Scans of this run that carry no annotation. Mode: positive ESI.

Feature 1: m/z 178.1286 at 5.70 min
<productMz>91.0558 118.9219 119.0476</productMz>
<int>38 24 100</int>

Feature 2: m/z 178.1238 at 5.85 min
<productMz>91.0553 119.0455 156.0190 178.1199</productMz>
<int>8 23 12 100</int>

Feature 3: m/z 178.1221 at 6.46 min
<productMz>91.0529 116.0702 119.0520 178.1252</productMz>
<int>7 9 39 100</int>

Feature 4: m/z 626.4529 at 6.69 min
<productMz>204.9749 243.9414 267.9411 274.9369 331.9521 394.9687 559.0131 622.0316 623.0337 624.0310</productMz>
<int>5 5 4 4 5 5 7 5 100 29</int>

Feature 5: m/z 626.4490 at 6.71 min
<productMz>245.9338 248.9148 269.9337 287.9481 477.9854 541.0048 541.0253 622.0276 623.0309 624.0339</productMz>
<int>5 4 4 4 4 4 4 14 100 37</int>

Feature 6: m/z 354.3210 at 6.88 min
<productMz>97.0456 117.0714 131.0880 139.0257 219.1812 312.3446 313.2912 331.3005 332.3055 354.3171</productMz>
<int>41 25 23 20 20 22 52 100 42 56</int>

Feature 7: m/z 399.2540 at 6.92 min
<productMz>115.9584 125.0027 133.9727 139.9950 175.0086 185.0475 297.2954 299.1599 300.0595 358.0908</productMz>
<int>26 33 32 32 26 29 60 100 31 30</int>

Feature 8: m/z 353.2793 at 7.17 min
<productMz>98.8717 99.0630 101.0378 103.0568 121.0700 313.2844 330.7700 331.3091 332.3043 338.3432</productMz>
<int>16 18 17 14 11 34 19 100 17 23</int>

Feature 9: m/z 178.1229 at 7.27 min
<productMz>119.0476 178.1222</productMz>
<int>19 100</int>

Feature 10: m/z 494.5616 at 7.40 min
<productMz>80.9459 87.0449 109.1006 149.1327 243.1548 284.8093 353.2651 450.8231 479.3989 494.5682</productMz>
<int>12 12 9 6 5 6 7 6 6 100</int>

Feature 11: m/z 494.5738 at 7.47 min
<productMz>87.0401 152.9995 184.8842 283.1814 343.1089 395.9896 475.3139 479.3770 494.5695</productMz>
<int>3 5 3 4 9 4 5 9 100</int>

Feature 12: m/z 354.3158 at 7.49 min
<productMz>85.0467 89.0415 95.0197 102.0440 131.0896 195.1293 313.2876 331.3034 332.3021 354.3158</productMz>
<int>6 13 6 11 18 6 7 100 21 32</int>

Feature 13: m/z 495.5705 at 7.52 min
<productMz>160.9679 342.7726 356.1704 363.1744 367.1615 453.3130 461.2863 479.2355 493.5477 495.5724</productMz>
<int>36 30 44 59 33 36 30 29 94 100</int>

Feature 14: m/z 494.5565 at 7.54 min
<productMz>185.0760 222.1232 222.9336 226.1504 336.9761 402.7968 435.2356 451.3976 457.8867 477.2978</productMz>
<int>69 56 75 100 92 64 64 56 81 64</int>

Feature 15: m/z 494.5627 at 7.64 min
<productMz>95.0853 140.0588 140.0787 161.1165 242.2858 262.9791 267.1227 316.0943 491.5575 494.5644</productMz>
<int>5 4 4 3 4 5 3 4 4 100</int>

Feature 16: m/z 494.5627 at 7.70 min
<productMz>97.0699 117.0922 131.0750 224.1522 253.8766 270.3129 298.9669 429.0916 492.5421 494.5662</productMz>
<int>5 4 4 5 4 9 6 4 5 100</int>

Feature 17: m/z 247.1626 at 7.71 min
<productMz>107.0616 107.9692 124.0879 125.0884 127.0877 151.0196 165.1083 189.1116 206.1508 247.1618</productMz>
<int>3 4 100 12 3 3 5 3 4 16</int>

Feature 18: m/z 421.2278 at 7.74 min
<productMz>133.0821 146.9952 156.1109 195.1170 221.0520 321.1403 354.9944 405.3761 419.0861 421.2331</productMz>
<int>8 10 9 15 23 17 9 12 13 100</int>

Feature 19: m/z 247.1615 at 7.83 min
<productMz>101.9438 124.0868 125.0908 148.0859 149.0895 165.1130 189.1022 206.1464 221.1409</productMz>
<int>3 100 9 6 5 12 3 11 2</int>

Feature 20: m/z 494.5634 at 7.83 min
<productMz>85.0290 113.0577 133.0858 263.1598 270.3150 355.8430 364.1590 437.1667 451.2204 494.5661</productMz>
<int>4 4 3 3 3 3 3 3 5 100</int>

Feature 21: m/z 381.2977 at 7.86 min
<productMz>87.0448 149.1371 195.1176 258.1656 282.2803 338.3403 359.2786 365.2210 379.2592 381.2923</productMz>
<int>10 8 10 9 8 15 10 9 10 100</int>

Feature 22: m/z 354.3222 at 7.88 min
<productMz>75.0256 77.0059 95.0130 113.0797 115.0579 131.0881 197.0888 313.2925 331.3019 354.3195</productMz>
<int>13 14 14 16 16 16 11 32 100 59</int>

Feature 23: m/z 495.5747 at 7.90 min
<productMz>87.0463 91.0742 125.0965 143.9663 145.0884 167.9009 315.0044 456.7183 493.5515 495.5676</productMz>
<int>13 6 7 6 6 6 7 6 12 100</int>

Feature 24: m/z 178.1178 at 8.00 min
<productMz>119.0482 161.0465 178.1216</productMz>
<int>16 5 100</int>

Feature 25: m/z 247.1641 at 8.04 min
<productMz>124.0868 125.0892 148.0836 150.0239 165.1131 166.0945 194.1412 203.1387 206.1435 247.1659</productMz>
<int>100 8 10 2 3 2 4 3 8 19</int>

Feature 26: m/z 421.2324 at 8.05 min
<productMz>149.0190 161.0816 223.1217 284.8207 321.1379 321.1598 377.3224 405.3642 419.2630 421.2280</productMz>
<int>7 7 7 7 10 12 12 7 13 100</int>

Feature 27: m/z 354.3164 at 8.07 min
<productMz>75.0272 77.0055 111.0439 117.0724 147.0844 313.2968 314.2877 331.2990 332.3080 354.3178</productMz>
<int>16 10 8 18 12 23 10 100 23 53</int>

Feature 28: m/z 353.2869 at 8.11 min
<productMz>76.0263 77.0060 85.1027 99.0640 127.0920 129.0673 295.2784 313.2929 331.3041 332.2937</productMz>
<int>8 13 8 14 9 9 9 40 100 15</int>

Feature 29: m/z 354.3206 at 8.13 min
<productMz>78.0032 129.0683 131.0879 147.0839 173.0992 296.2860 313.2852 331.3055 332.3039 354.3169</productMz>
<int>7 7 21 9 7 7 9 100 16 34</int>

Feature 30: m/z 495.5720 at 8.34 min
<productMz>89.0632 122.1648 242.2833 246.2256 342.2787 476.4122 493.2330 493.3980 493.5428 495.5686</productMz>
<int>4 4 4 3 4 4 3 3 10 100</int>

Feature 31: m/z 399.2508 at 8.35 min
<productMz>98.9874 101.0970 124.9990 193.0943 199.0719 225.0870 299.1611 300.1612 343.2070 399.2537</productMz>
<int>8 40 11 9 66 10 100 16 13 96</int>

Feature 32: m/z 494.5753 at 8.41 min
<productMz>87.0435 89.0552 122.0136 143.8548 276.0010 283.8274 284.8196 399.2484 413.3506 492.5577</productMz>
<int>31 30 44 29 55 28 32 28 32 100</int>

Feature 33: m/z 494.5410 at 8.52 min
<productMz>89.0587 90.9757 141.1613 188.1020 242.2752 270.0458 283.1808 283.2664 425.4992 492.5512</productMz>
<int>29 25 25 30 26 29 25 27 35 100</int>

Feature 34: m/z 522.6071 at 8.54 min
<productMz>133.0855 162.9068 190.9029 395.9829 462.9390 502.0332 508.1918 516.5143 519.5567 520.5736</productMz>
<int>33 36 57 33 31 31 31 31 37 100</int>

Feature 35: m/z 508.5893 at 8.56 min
<productMz>89.0582 133.0892 211.2130 241.1861 268.8405 283.1686 462.1970 494.4121 505.3477 508.5841</productMz>
<int>10 5 5 5 8 7 5 5 6 100</int>

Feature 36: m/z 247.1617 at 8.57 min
<productMz>107.0596 124.0875 125.0895 148.0872 165.1186 166.1165 189.0989 206.1411 247.1652</productMz>
<int>3 100 18 7 5 2 2 3 10</int>

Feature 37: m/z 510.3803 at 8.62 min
<productMz>168.9202 175.1341 185.9442 242.2824 256.2625 268.8445 283.1822 283.2745 469.3370 508.5798</productMz>
<int>13 15 28 8 7 9 10 9 9 100</int>

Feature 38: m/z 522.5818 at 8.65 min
<productMz>186.1200 190.8976 268.8113 270.3172 283.1758 306.8532 415.7325 463.5507 520.5295 520.5756</productMz>
<int>32 100 18 22 20 25 19 22 21 67</int>

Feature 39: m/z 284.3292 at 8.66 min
<productMz>203.2469 206.9112 210.8730 230.1284 240.2388 242.2795 266.0912 269.0895 284.3294</productMz>
<int>7 6 6 7 6 6 5 5 100</int>

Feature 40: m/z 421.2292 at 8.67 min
<productMz>90.0639 146.9826 149.0238 219.0746 221.0533 321.1418 322.1399 377.3250 419.2763 421.2309</productMz>
<int>7 8 10 7 15 22 7 7 15 100</int>

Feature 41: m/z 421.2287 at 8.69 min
<productMz>133.0828 149.0229 150.1351 184.2148 195.1259 221.0505 321.1377 323.3429 413.3972 421.2292</productMz>
<int>10 8 13 9 14 6 7 6 6 100</int>

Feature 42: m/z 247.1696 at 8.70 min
<productMz>107.9688 108.0597 124.0869 125.0900 148.0877 165.1145 202.0929 206.1415</productMz>
<int>2 3 100 16 18 3 3 14</int>

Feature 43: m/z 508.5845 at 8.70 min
<productMz>80.0549 168.9204 180.9917 181.9528 268.8517 282.2640 284.1752 293.1593 493.3588 508.5812</productMz>
<int>10 10 10 9 8 8 9 8 11 100</int>

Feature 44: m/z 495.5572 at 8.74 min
<productMz>87.0434 145.0890 203.1277 271.0121 290.8988 385.0671 454.3034 479.3597 492.5557 493.5440</productMz>
<int>49 30 20 16 15 16 15 18 27 100</int>

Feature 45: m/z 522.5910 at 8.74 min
<productMz>82.0663 133.0826 190.9023 353.2901 359.8125 432.3054 487.3150 519.5707 520.5844 522.5955</productMz>
<int>2 4 9 2 3 3 2 3 8 100</int>

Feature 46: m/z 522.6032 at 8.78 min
<productMz>190.9026 191.9031 215.1306 231.9241 272.1992 296.0732 353.2796 476.7384 520.5815 522.5955</productMz>
<int>20 3 3 3 3 3 2 2 7 100</int>

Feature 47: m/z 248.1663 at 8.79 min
<productMz>124.0868 125.0914 148.0824 165.1147 189.1122 206.1389</productMz>
<int>100 11 6 4 3 11</int>

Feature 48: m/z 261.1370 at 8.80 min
<productMz>122.0240 179.1128 197.1494 203.1797 207.9262 231.0282</productMz>
<int>77 77 80 83 80 100</int>

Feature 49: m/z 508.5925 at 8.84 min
<productMz>185.9501 230.1217 232.1340 254.1102 271.2555 271.3207 321.1446 377.1804 466.3922 506.5843</productMz>
<int>100 42 37 32 33 33 41 35 34 62</int>

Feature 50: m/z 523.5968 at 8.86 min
<productMz>168.9174 177.1121 190.9038 201.0419 265.9146 270.3222 509.4139 520.5863 521.5830 523.5984</productMz>
<int>9 10 39 7 7 8 7 8 14 100</int>

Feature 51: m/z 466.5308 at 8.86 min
<productMz>85.1010 87.0463 89.0610 128.1529 283.1732 339.2800 421.3358 423.3186 440.2822 466.5323</productMz>
<int>9 19 13 9 11 10 12 13 10 100</int>

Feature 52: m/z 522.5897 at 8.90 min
<productMz>167.0779 190.9019 191.8979 192.9036 269.0866 270.3227 310.1876 328.3641 520.5862 522.5967</productMz>
<int>3 11 3 2 2 3 2 3 6 100</int>

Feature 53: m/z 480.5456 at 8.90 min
<productMz>183.2056 228.2678 301.1596 309.1040 372.2411 385.3166 422.2361 433.3004 437.2796 465.3177</productMz>
<int>80 91 74 74 91 80 91 100 74 77</int>

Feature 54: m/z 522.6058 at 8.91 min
<productMz>112.8706 125.0867 157.1026 181.9553 188.9044 190.9033 285.8983 381.2955 389.2578 520.5809</productMz>
<int>14 14 18 13 20 100 12 14 16 26</int>

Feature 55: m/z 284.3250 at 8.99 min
<productMz>105.0705 133.0852 142.1548 203.8877 231.9028 233.1004 242.2898 243.0148 243.1498 259.8751</productMz>
<int>72 82 56 100 74 74 59 82 69 74</int>

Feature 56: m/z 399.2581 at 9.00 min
<productMz>83.0844 101.0976 113.0982 141.1334 190.9053 192.1329 199.0738 296.3005 299.1628 300.1727</productMz>
<int>6 22 4 6 11 4 59 5 100 9</int>

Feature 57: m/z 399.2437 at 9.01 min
<productMz>98.9837 101.0956 102.0937 143.0061 199.0729 200.0793 225.0830 243.0958 299.1620 300.1577</productMz>
<int>7 13 4 4 64 7 4 9 100 18</int>

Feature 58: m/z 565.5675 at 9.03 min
<productMz>175.1343 281.2964 282.2783 283.2849 310.3130 327.3412 328.3366 563.3345 563.3870 565.5743</productMz>
<int>14 33 100 45 76 17 16 13 14 58</int>

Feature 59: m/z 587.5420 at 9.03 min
<productMz>82.0739 89.0604 204.1026 285.2954 327.1894 421.2332 558.0062 584.4870 585.3882 587.5460</productMz>
<int>11 17 13 12 16 12 11 13 18 100</int>

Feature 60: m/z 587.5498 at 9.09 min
<productMz>81.0318 175.1275 244.1725 264.1892 298.1591 416.7831 558.0036 584.4840 586.0438 587.5521</productMz>
<int>4 5 6 4 4 5 7 6 6 100</int>

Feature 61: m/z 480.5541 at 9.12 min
<productMz>87.0527 89.0584 116.0731 133.0858 246.1009 247.2620 282.2767 299.3051 465.3693 480.5520</productMz>
<int>6 7 7 12 6 11 9 8 9 100</int>

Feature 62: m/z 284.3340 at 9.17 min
<productMz>85.1019 150.1021 208.8673 218.1383 224.1330 226.1913 230.8716 241.8819 243.8901 284.3306</productMz>
<int>3 3 4 4 4 3 3 5 5 100</int>

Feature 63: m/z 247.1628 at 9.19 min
<productMz>83.0583 107.9659 124.0862 125.0898 148.0878 165.1140 166.1197 189.1140 191.0287 206.1294</productMz>
<int>4 2 100 10 11 10 4 5 3 4</int>

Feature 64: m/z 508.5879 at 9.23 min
<productMz>89.0617 130.0587 133.0833 215.1639 239.1471 423.2512 465.3883 506.3567 506.5066 508.5803</productMz>
<int>6 4 6 8 6 7 5 5 5 100</int>

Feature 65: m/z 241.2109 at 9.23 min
<productMz>85.1002 123.1179 124.1254 127.1488 142.1610 149.0015 168.1734 184.2073 186.2243</productMz>
<int>100 59 45 43 64 38 37 66 66</int>

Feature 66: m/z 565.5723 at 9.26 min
<productMz>281.2941 282.2802 283.2797 299.3066 309.3239 310.3104 311.3131 327.3368 328.3377 565.5679</productMz>
<int>12 100 18 14 15 84 22 17 7 83</int>

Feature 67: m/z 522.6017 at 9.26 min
<productMz>89.0625 133.0890 190.9024 191.9069 306.7908 327.1993 358.8155 519.5708 520.5744 522.5973</productMz>
<int>1 2 11 2 1 2 1 1 2 100</int>

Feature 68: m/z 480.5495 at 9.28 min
<productMz>111.1134 190.9016 313.1137 353.1665 363.2343 381.1804 462.5023 466.3820 478.4609 480.5497</productMz>
<int>4 6 5 5 4 5 4 7 6 100</int>

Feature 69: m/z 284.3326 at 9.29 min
<productMz>80.9466 122.0392 135.0566 182.8726 196.9693 213.8934 236.8566 237.1739 263.1710 284.3296</productMz>
<int>4 5 4 3 3 3 3 4 5 100</int>

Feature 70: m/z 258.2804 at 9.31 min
<productMz>81.0678 90.9749 113.9617 141.1095 206.9182 258.2773</productMz>
<int>6 21 7 12 6 100</int>

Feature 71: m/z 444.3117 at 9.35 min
<productMz>98.9851 131.0496 143.0131 199.0771 218.1384 299.1614 342.2245 399.2479 400.2503 442.3616</productMz>
<int>14 11 13 21 11 39 12 100 21 13</int>

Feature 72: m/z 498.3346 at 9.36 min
<productMz>87.0430 101.0702 203.1273 284.8171 479.3891 494.5707 495.5698 496.4198 496.5724 498.3354</productMz>
<int>11 5 6 3 4 4 100 3 26 5</int>

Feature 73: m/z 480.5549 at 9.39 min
<productMz>89.0579 149.9613 221.0597 227.2001 240.2420 241.2464 359.8899 421.2319 463.3295 480.5516</productMz>
<int>11 4 5 7 4 4 5 6 6 100</int>

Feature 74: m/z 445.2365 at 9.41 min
<productMz>82.9454 120.9863 229.1388 270.8165 299.1620 370.2227 399.2534 400.2563 443.2050 443.3417</productMz>
<int>8 8 9 8 43 8 100 22 8 40</int>

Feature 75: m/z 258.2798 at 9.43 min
<productMz>90.9717 114.1294 146.9093 147.0785 240.2310 240.2680 241.1470 247.0173 256.3032 258.2797</productMz>
<int>10 9 7 13 10 10 8 9 11 100</int>

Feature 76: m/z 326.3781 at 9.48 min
<productMz>141.0561 186.2202 190.9003 190.9435 253.2029 282.2907 310.3227 311.2991 324.3632 326.3744</productMz>
<int>5 5 8 7 9 6 9 5 38 100</int>

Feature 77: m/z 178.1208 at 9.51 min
<productMz>91.0537 119.0475 120.0516 142.1634 162.1082 178.1230</productMz>
<int>11 9 4 8 5 100</int>

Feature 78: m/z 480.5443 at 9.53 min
<productMz>80.9461 85.1047 89.0633 133.0840 175.0411 283.1698 421.2327 435.0454 465.3808 480.5473</productMz>
<int>12 8 6 14 5 5 9 7 16 100</int>

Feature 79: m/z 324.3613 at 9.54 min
<productMz>87.0448 90.9769 117.0908 161.1052 186.2289 266.1181 279.1839 283.3166 322.3468 324.3626</productMz>
<int>23 11 4 4 5 5 5 6 14 100</int>

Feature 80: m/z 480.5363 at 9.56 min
<productMz>89.0578 133.0879 227.1891 283.1711 413.0005 437.1275 441.2448 441.3208 465.3926 478.2836</productMz>
<int>56 35 56 31 34 28 55 40 100 29</int>

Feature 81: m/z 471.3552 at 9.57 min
<productMz>80.9481 90.9753 133.0863 173.1173 201.0990 277.2182 341.0110 357.1401 468.3530 468.5409</productMz>
<int>100 98 96 57 60 77 55 60 74 98</int>

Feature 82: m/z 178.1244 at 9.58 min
<productMz>119.0492 178.1242</productMz>
<int>12 100</int>

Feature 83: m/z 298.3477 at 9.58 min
<productMz>83.0866 89.0599 158.1886 175.1033 184.8960 186.2211 191.9055 199.0775 283.1765 298.3472</productMz>
<int>5 5 5 5 6 6 6 5 11 100</int>

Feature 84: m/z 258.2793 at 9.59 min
<productMz>82.9443 90.9775 107.0634 178.9593 200.1909 201.0126 218.8677 239.1526 256.2982 258.2818</productMz>
<int>8 13 8 7 7 7 9 8 9 100</int>

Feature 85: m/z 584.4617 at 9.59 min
<productMz>80.9458 82.9453 103.0392 115.9569 243.1379 282.2893 283.2752 581.2277 582.8657 584.4692</productMz>
<int>69 70 58 55 59 52 100 55 91 89</int>

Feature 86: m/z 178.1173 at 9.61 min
<productMz>91.0546 95.8936 109.0747 119.0495 133.9891 137.0766 160.0762</productMz>
<int>46 20 18 100 23 21 15</int>

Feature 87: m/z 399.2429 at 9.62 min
<productMz>83.0841 98.9838 101.0965 143.0110 199.0731 200.0788 225.0870 243.1022 299.1612 300.1657</productMz>
<int>7 6 26 5 61 4 4 8 100 8</int>

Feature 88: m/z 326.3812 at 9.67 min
<productMz>90.9773 151.0774 158.9601 173.1525 176.0705 204.1311 236.1163 310.2762 324.3642 326.3794</productMz>
<int>19 4 11 4 4 4 5 5 83 100</int>

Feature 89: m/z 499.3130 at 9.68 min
<productMz>87.0454 89.0594 101.0720 133.0876 145.0847 203.1303 206.0999 399.2542 496.5736 497.4117</productMz>
<int>86 51 49 26 16 24 16 18 100 16</int>

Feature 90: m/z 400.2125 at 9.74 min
<productMz>83.0852 98.9830 101.0956 102.0983 143.0126 199.0730 200.0757 243.0981 299.1622 300.1703</productMz>
<int>3 3 19 4 6 65 7 3 100 7</int>

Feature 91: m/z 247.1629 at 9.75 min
<productMz>80.9482 105.1162 124.0868 125.0726 148.0868 165.1105 184.9198 189.1126 230.1441</productMz>
<int>7 2 100 3 15 6 2 10 3</int>

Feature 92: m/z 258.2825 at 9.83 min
<productMz>90.9618 90.9766 185.0905 190.9692 211.0981 240.2752 256.2923 258.2795</productMz>
<int>5 19 4 4 7 8 4 100</int>

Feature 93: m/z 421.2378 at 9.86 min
<productMz>146.9815 203.0425 216.9202 221.0553 226.9539 321.1440 322.1516 377.3247 419.2738 421.2330</productMz>
<int>8 1 1 6 1 12 1 1 2 100</int>

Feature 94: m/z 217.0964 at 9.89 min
<productMz>80.9477 82.9439 88.9003 90.9765 107.9669 129.0686</productMz>
<int>100 20 22 72 16 16</int>

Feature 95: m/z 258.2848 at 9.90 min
<productMz>90.9757 189.0517 200.1991 204.9760 212.9741 216.1122 236.0876</productMz>
<int>100 14 11 10 9 17 12</int>

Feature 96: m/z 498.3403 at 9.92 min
<productMz>87.0412 101.0712 135.0036 203.1242 243.2949 483.3529 495.4859 495.5702 496.5679 498.3331</productMz>
<int>5 13 3 5 3 3 3 100 22 11</int>

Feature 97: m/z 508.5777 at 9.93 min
<productMz>89.0579 157.1199 181.1573 205.0970 256.2979 282.2759 327.1908 493.4082 505.3196 508.5841</productMz>
<int>5 9 5 6 6 8 6 6 8 100</int>

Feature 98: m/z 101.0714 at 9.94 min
<productMz>100.1135 101.0710 101.0982</productMz>
<int>23 100 7</int>

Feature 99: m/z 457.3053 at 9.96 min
<productMz>133.0865 190.8995 205.1081 274.8772 299.2195 309.3385 353.2429 437.3553 441.3240 455.2791</productMz>
<int>63 53 48 44 47 42 46 42 100 44</int>

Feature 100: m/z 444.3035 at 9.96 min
<productMz>82.9462 115.0716 199.0702 205.1032 299.1550 387.1690 399.1871 399.2502 400.2519 442.2769</productMz>
<int>9 8 15 8 19 8 8 100 14 9</int>

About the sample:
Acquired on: maXis
Study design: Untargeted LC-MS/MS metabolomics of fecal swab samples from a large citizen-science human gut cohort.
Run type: blank
Project: AmericanGut3K dataset
Accession: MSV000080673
